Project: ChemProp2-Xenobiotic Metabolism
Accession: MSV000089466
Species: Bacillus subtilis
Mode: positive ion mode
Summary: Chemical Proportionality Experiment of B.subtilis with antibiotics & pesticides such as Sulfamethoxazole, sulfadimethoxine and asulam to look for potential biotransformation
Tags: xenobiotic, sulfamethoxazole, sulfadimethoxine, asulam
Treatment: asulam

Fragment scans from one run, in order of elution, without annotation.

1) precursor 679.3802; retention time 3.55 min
[
74.0971,59.3
96.0787,9.6
132.0553,100.0
134.0524,17.8
147.1852,3.5
183.1620,22.6
185.1588,7.9
205.1439,13.9
221.8201,4.0
241.1212,13.6
243.1183,4.4
253.1249,3.3
350.1859,8.0
352.1848,5.6
]

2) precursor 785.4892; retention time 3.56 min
[
55.0600,5.4
74.0971,100.0
80.9987,5.7
147.1854,17.3
176.9462,5.4
183.1627,72.4
185.1597,38.8
235.8951,6.0
336.3057,7.4
362.3440,5.9
403.2902,6.7
406.4176,6.4
439.6615,6.2
]

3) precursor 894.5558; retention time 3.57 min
[
74.0971,77.9
147.1857,16.5
183.1624,100.0
185.1595,31.8
220.8088,3.3
292.2261,7.4
294.2236,5.6
401.2965,14.4
403.2904,24.0
405.2874,5.8
]

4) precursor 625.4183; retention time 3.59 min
[
74.0971,100.0
147.1860,8.4
183.1627,23.7
185.1595,37.5
]

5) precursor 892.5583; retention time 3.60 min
[
74.0971,68.1
147.1855,11.9
183.1624,100.0
185.1592,13.5
292.2294,11.3
294.2249,3.4
401.2939,27.2
403.2905,16.1
]

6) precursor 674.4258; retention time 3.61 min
[
74.0971,100.0
90.9795,3.1
145.1904,3.2
147.1856,13.0
183.1624,75.4
185.1590,14.1
209.0257,3.6
283.2883,3.5
303.3431,4.3
305.1220,3.7
316.6730,3.3
]

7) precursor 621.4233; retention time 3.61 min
[
74.0971,100.0
147.1857,9.4
183.1624,53.0
185.1594,13.4
]

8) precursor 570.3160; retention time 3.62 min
[
74.0971,76.9
96.0787,11.2
103.9950,3.4
132.0552,100.0
134.0521,20.4
142.1183,3.6
183.1622,10.1
205.1442,8.9
221.8941,6.9
221.9177,7.0
241.1201,5.3
243.1170,4.5
246.0289,3.3
266.2933,3.4
]

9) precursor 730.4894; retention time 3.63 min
[
74.0971,100.0
147.1856,13.5
183.1624,93.0
185.1595,16.8
292.2284,4.6
]

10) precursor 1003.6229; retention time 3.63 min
[
74.0971,58.5
94.0968,5.5
147.1859,10.6
183.1625,100.0
185.1590,22.5
219.0418,5.8
223.7600,4.5
223.9601,6.3
292.2278,7.2
401.2941,22.4
403.2942,32.0
405.2850,5.3
779.4041,6.9
973.5770,5.1
]

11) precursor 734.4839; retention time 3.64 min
[
74.0971,100.0
75.1002,3.1
147.1857,14.1
183.1624,47.2
184.1650,3.0
185.1593,48.4
294.2248,3.2
]

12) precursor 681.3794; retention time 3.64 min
[
74.0970,71.8
96.0786,11.3
132.0551,100.0
134.0521,53.6
147.1853,10.0
162.8304,4.6
183.1628,28.0
185.1597,9.0
205.1438,17.7
207.1407,12.7
241.1199,14.6
243.1178,12.6
350.1847,4.5
352.1816,14.9
]

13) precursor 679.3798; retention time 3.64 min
[
74.0970,61.4
96.0786,7.8
132.0552,100.0
134.0521,22.3
147.1857,5.1
183.1624,29.1
185.1595,6.5
205.1441,18.0
238.1236,3.3
241.1215,17.4
243.1174,7.4
350.1865,10.4
352.1837,9.5
425.4727,3.7
]

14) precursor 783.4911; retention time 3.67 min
[
74.0971,100.0
147.1858,19.5
183.1626,99.9
185.1593,18.1
215.2362,4.8
219.8438,19.9
253.9837,5.4
292.2275,9.5
401.2938,11.1
403.2876,7.5
464.6589,5.4
489.8768,5.4
]

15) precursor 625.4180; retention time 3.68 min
[
74.0971,100.0
147.1852,7.6
183.1625,25.3
185.1594,38.6
221.7700,3.1
]

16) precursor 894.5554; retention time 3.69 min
[
74.0971,86.0
147.1856,18.6
183.1625,100.0
185.1596,30.6
292.2271,6.9
294.2256,4.6
303.3218,4.4
401.2926,13.7
403.2920,17.9
405.2877,4.1
]

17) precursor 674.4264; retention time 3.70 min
[
74.0971,100.0
147.1858,14.4
183.1622,91.0
185.1600,14.3
196.1926,4.1
219.2378,16.0
233.8865,3.4
303.3224,5.2
374.9851,4.1
]

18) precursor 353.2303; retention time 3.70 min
[
74.0968,10.1
82.0387,4.9
129.1143,4.9
212.0817,100.0
220.0462,19.2
232.2775,4.9
240.0765,25.3
240.2369,5.5
276.2645,5.3
307.1549,44.8
353.2300,64.3
]

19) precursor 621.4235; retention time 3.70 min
[
74.0971,100.0
147.1857,9.9
183.1624,52.8
185.1594,13.1
]

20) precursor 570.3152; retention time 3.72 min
[
51.9890,3.4
74.0970,81.7
96.0787,13.0
132.0551,100.0
134.0521,25.6
183.1619,11.4
205.1445,13.9
222.7585,7.3
241.1206,5.4
321.3893,4.1
444.7523,4.1
462.5542,4.4
]

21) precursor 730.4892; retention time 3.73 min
[
74.0970,100.0
147.1857,15.6
183.1622,95.4
185.1593,19.3
292.2282,5.3
]

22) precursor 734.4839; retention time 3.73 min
[
74.0971,100.0
147.1858,13.9
183.1625,51.9
185.1593,55.2
294.2253,3.9
]

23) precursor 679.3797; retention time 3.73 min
[
74.0971,60.1
96.0788,8.3
132.0552,100.0
134.0521,21.2
183.1625,24.7
205.1447,16.0
207.1414,4.7
241.1210,16.9
243.1194,7.3
303.3301,4.7
350.1870,7.5
352.1839,4.9
494.3899,3.3
]

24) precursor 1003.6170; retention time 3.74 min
[
74.0971,71.2
89.0134,6.2
125.8711,5.4
147.1854,15.0
159.9759,5.9
183.1622,100.0
185.1597,34.2
200.9868,5.8
292.2283,7.6
401.2940,25.2
403.2917,26.1
603.7480,6.4
]

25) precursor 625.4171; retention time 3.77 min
[
74.0970,100.0
147.1860,11.7
183.1620,27.4
185.1594,36.8
220.0367,4.8
]

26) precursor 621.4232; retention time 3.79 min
[
74.0970,100.0
147.1857,10.4
183.1623,51.9
185.1594,13.2
]

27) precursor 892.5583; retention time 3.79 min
[
74.0970,74.0
147.1857,16.0
183.1623,100.0
185.1591,14.4
251.3005,3.2
292.2275,7.3
294.2238,3.0
303.3125,3.0
401.2932,19.5
403.2906,14.5
]

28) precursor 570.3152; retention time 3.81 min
[
74.0971,72.8
96.0786,10.9
132.0552,100.0
134.0523,24.0
147.1848,4.8
180.9367,3.7
183.1620,15.6
205.1440,10.8
241.1189,4.2
303.3363,5.5
481.9439,3.8
]

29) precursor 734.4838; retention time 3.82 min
[
74.0970,100.0
147.1858,12.1
183.1623,49.0
185.1593,48.6
294.2253,3.4
]

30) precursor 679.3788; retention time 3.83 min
[
74.0970,62.2
96.0788,10.0
132.0552,100.0
134.0523,21.0
147.1856,4.9
183.1623,25.6
185.1596,9.4
205.1437,17.7
221.1692,8.2
241.1212,14.8
243.1179,9.0
350.1886,6.5
352.1840,7.8
]
